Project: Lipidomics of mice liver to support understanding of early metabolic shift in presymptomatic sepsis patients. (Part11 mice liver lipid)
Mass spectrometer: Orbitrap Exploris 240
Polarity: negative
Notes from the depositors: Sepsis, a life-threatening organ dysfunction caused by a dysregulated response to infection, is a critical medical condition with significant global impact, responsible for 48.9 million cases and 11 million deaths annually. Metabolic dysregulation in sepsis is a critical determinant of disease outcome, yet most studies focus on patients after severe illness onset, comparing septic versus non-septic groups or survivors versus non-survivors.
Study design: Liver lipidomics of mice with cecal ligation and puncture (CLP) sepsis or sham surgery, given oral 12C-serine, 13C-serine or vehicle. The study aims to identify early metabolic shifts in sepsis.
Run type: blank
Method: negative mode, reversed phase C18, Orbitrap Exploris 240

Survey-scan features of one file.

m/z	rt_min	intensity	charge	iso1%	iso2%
321.904	16.40	2.8e4	-	-	-
342.969	16.40	2.8e4	-	-	-
928.769	16.41	3.7e4	-	-	-
838.784	16.41	3.6e4	-	-	-
222.028	16.41	2.5e4	-	-	-
722.787	16.42	2.5e4	-	-	-
643.849	16.44	3.0e4	-	-	-
611.861	16.44	2.6e4	-	-	-
528.852	16.46	3.2e4	-	-	-
651.875	16.46	3.1e4	-	-	-
711.837	16.46	3.0e4	-	-	-
239.067	16.46	2.7e4	-	-	-
295.044	16.46	2.5e4	-	-	-
793.802	16.47	4.1e4	-	-	-
298.156	16.47	3.6e4	-	-	-
228.963	16.47	3.6e4	-	-	-
716.842	16.48	2.7e4	-	-	-
683.831	16.48	2.6e4	-	-	-
945.651	16.49	3.7e4	-	-	-
628.796	16.49	3.1e4	-	-	-
396.891	16.49	2.7e4	-	-	-
876.760	16.49	2.4e4	-	-	-
529.147	16.51	2.7e4	-	-	-
808.775	16.52	3.9e4	1	79	-
286.922	16.52	3.1e4	-	-	-
799.819	16.53	3.7e4	-	-	-
507.294	16.54	3.1e4	-	-	-
449.855	16.54	2.6e4	-	-	-
209.080	16.55	3.0e4	-	-	-
618.845	16.55	2.6e4	-	-	-
728.812	16.55	2.5e4	-	-	-
583.887	16.56	3.0e4	-	-	-
596.839	16.56	2.8e4	-	-	-
789.789	16.56	2.5e4	-	-	-
496.832	16.57	3.4e4	-	-	-
489.214	16.57	2.5e4	-	-	-
443.897	16.57	2.5e4	-	-	-
768.782	16.58	3.5e4	-	-	-
392.856	16.58	2.8e4	-	-	-
856.765	16.58	2.5e4	-	-	-
